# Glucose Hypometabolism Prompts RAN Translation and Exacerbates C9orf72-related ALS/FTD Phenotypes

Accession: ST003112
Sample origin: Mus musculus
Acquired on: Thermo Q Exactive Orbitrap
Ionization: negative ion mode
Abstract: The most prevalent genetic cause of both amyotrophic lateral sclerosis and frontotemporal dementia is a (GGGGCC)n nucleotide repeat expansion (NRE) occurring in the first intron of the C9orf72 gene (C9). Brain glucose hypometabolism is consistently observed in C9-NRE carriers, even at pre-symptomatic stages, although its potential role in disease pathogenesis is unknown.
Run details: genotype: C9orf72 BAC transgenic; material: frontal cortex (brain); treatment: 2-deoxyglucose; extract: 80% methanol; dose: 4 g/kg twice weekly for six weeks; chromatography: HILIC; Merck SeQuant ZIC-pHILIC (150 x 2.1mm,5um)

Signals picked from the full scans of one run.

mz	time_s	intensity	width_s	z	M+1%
297.972	611	1.2e6	7	-	-
130.087	613	7.0e5	34	-	-
337.089	614	8.6e5	12	1	14
167.021	614	7.3e5	11	-	-
292.036	614	5.1e5	9	-	-
142.998	614	4.8e5	25	-	-
102.056	615	1.5e7	5	-	-
177.040	615	3.3e6	145	1	7
126.011	615	1.0e6	5	-	-
319.078	615	8.9e5	12	1	14
88.040	616	8.8e5	14	-	-
117.019	616	7.1e5	16	1	6
227.065	616	4.1e5	14	-	-
123.970	617	7.5e5	12	-	-
145.062	618	1.2e8	12	1	6
127.051	618	3.5e6	12	1	7
270.076	618	2.2e6	13	1	8
124.002	618	1.8e6	7	-	-
146.059	618	1.0e6	12	1	3
79.957	618	7.5e5	5	-	-
291.131	618	6.4e5	9	1	14
124.015	618	3.8e5	12	-	-
292.058	618	3.5e5	15	-	-
624.066	620	1.1e6	11	1	24
125.004	620	8.8e5	13	-	-
205.072	620	4.3e5	12	-	-
84.045	620	3.6e5	13	-	-
124.007	621	2.6e8	13	1	0
102.056	621	3.0e7	11	1	5
249.022	621	2.8e7	11	1	4
125.010	621	5.8e6	13	-	-
499.051	621	3.1e6	9	1	14
125.007	621	1.9e6	12	-	-
298.024	621	1.5e6	23	1	10
749.080	621	6.9e5	9	1	22
874.095	621	4.3e5	12	1	35
165.040	622	1.1e6	23	-	-
271.004	622	8.4e5	27	1	5
294.993	622	3.9e5	19	-	-
134.047	625	5.0e5	581	-	-
206.010	625	4.2e5	21	-	-
433.113	627	1.5e6	12	1	16
123.902	627	8.3e5	16	-	-
132.030	627	7.8e5	7	-	-
89.024	628	7.9e6	5	-	-
308.099	628	3.7e6	12	1	12
74.025	629	5.6e5	5	-	-
155.002	631	3.0e6	28	-	-
141.017	631	2.0e6	44	-	-
132.030	631	8.4e5	11	1	5
130.087	631	7.4e5	59	-	-
316.034	634	2.7e6	29	-	-
297.972	634	1.6e6	12	-	-
172.958	635	5.9e5	16	-	-
240.051	635	4.4e5	11	1	12
89.024	636	7.5e6	13	-	-
131.046	636	3.5e6	10	1	5
225.099	637	7.0e6	12	1	10
74.025	637	2.2e6	12	1	3
254.015	637	2.0e6	16	1	7
350.114	637	1.7e6	11	1	11
662.102	637	7.0e5	11	1	25
236.005	637	5.6e5	16	1	8
179.056	640	1.5e6	16	1	7
406.075	640	6.0e5	7	1	12
383.047	640	3.8e5	16	1	13
440.155	641	4.9e5	10	1	14
89.024	642	7.5e6	4	-	-
195.051	642	1.1e6	13	1	6
94.981	642	4.1e5	23	-	-
214.049	644	1.4e7	12	1	6
104.035	644	4.2e6	6	-	-
96.970	645	2.4e6	4	-	-
185.012	647	9.2e5	14	1	5
130.957	647	5.9e5	4	-	-
89.024	650	6.7e6	11	-	-
132.868	650	2.9e6	18	-	-
134.865	650	2.5e6	17	-	-
142.998	650	2.1e6	16	1	6
165.040	650	1.6e6	10	1	5
192.034	650	1.4e6	12	1	6
154.062	650	7.1e5	11	1	7
134.895	650	4.3e5	17	-	-
105.039	650	3.9e5	11	-	-
314.881	650	3.8e5	11	-	-
226.996	651	6.4e7	12	1	7
239.115	651	6.9e6	10	1	10
191.020	651	6.8e6	34	1	6
208.986	651	6.8e6	17	1	7
173.009	651	5.8e6	13	1	7
208.935	651	5.4e6	10	-	-
129.019	651	4.8e6	34	1	5
226.013	651	4.3e6	13	1	7
210.932	651	2.3e6	10	-	-
99.009	651	1.8e6	13	1	4
377.085	651	1.8e6	10	1	14
111.009	651	1.5e6	14	1	6
130.957	651	1.2e6	7	-	-
145.014	651	1.1e6	14	1	6
174.088	651	9.3e5	10	1	8
136.863	651	9.0e5	18	-	-
112.988	651	7.1e5	12	-	-
348.087	651	6.8e5	10	1	15
161.009	651	5.5e5	16	-	-
85.029	651	5.4e5	14	-	-
209.934	651	5.4e5	10	1	12
170.833	651	5.3e5	10	-	-
167.837	651	4.7e5	12	-	-
96.970	652	9.9e6	12	1	1
117.019	652	1.6e6	38	-	-
189.004	652	1.0e6	36	1	7
169.834	652	5.4e5	12	-	-
132.954	652	5.1e5	8	-	-
94.990	652	4.2e5	14	-	-
168.836	652	3.8e5	10	-	-
88.004	653	7.5e5	10	-	-
112.986	658	6.4e5	42	-	-
424.033	658	6.2e5	8	1	14
218.035	659	2.5e6	11	1	5
538.083	659	7.8e5	10	1	20
383.047	659	6.0e5	23	1	15
401.057	659	4.2e5	22	1	13
346.056	660	2.9e7	12	1	11
693.119	660	1.3e6	10	1	24
529.122	660	6.2e5	11	1	16
89.024	661	7.0e6	10	-	-
168.043	661	3.2e6	13	1	4
242.080	663	5.6e6	14	1	7
270.946	663	3.4e6	14	1	7
254.933	663	4.3e5	12	-	-
155.002	664	2.3e6	39	-	-
252.935	664	4.0e5	12	-	-
125.900	665	5.2e5	25	-	-
178.815	665	4.5e5	10	-	-
123.902	666	1.4e6	32	-	-
653.140	667	8.5e5	11	1	28
215.010	669	8.2e5	11	1	14
116.934	669	3.8e5	31	-	-
306.076	671	4.4e7	12	1	11
89.024	671	5.9e6	7	-	-
114.936	671	8.6e5	25	-	-
142.999	671	4.6e5	25	-	-
613.160	672	9.6e5	10	1	27
328.058	672	5.5e5	13	1	12
256.949	675	4.0e5	7	-	-
254.951	675	3.7e5	8	-	-
89.024	676	6.0e6	17	-	-
299.038	676	3.7e5	12	1	23
365.036	678	8.8e5	20	1	14
338.073	679	1.0e6	13	1	13
114.936	679	5.6e5	21	-	-
190.036	681	6.6e5	19	-	-
174.965	681	6.1e5	17	-	-
168.028	681	4.3e5	14	-	-
322.078	682	1.5e6	13	1	14
175.016	682	1.5e6	8	-	-
375.037	682	1.1e6	17	1	15
175.014	682	5.4e5	8	-	-
112.052	682	5.1e5	45	-	-
350.049	682	4.7e5	17	-	-
146.046	683	2.2e8	12	1	0
147.049	683	1.2e7	12	1	2
128.035	683	1.2e7	17	1	5
102.056	683	3.6e6	12	1	5
315.081	683	1.0e6	12	1	11
130.087	683	7.0e5	8	-	-
437.020	683	5.5e5	11	1	19
175.025	684	2.0e8	17	1	7
359.042	684	1.5e7	12	1	13
351.057	684	1.4e7	12	1	13
174.017	684	4.2e6	25	1	23
358.046	684	3.5e6	12	-	-
115.004	684	2.2e6	9	-	-
253.002	684	1.0e6	15	-	-
87.009	684	6.3e5	5	1	5
228.049	684	5.4e5	14	1	6
344.060	684	5.1e5	11	1	16
112.988	684	4.0e5	20	-	-
175.084	686	6.1e5	13	-	-
89.024	688	6.4e6	7	-	-
141.017	688	1.4e6	5	-	-
202.072	688	4.9e5	11	-	-
367.051	689	3.6e6	21	1	13
385.062	689	1.7e6	20	1	15
160.061	690	1.3e6	9	1	6
110.985	690	5.2e5	4	-	-
547.121	690	3.7e5	11	1	17
141.017	691	1.5e6	4	-	-
308.062	692	3.0e6	8	1	13
88.040	692	1.1e6	5	-	-
363.074	692	9.5e5	9	1	16
132.024	692	6.4e5	5	-	-
101.024	694	9.0e5	22	-	-
324.057	694	4.8e5	13	1	14
115.004	695	2.5e6	8	1	5
287.050	695	1.0e6	9	1	10
302.099	695	3.8e5	17	-	-
257.078	696	5.6e6	11	1	11
155.002	696	2.2e6	7	-	-
114.020	696	9.6e5	13	-	-
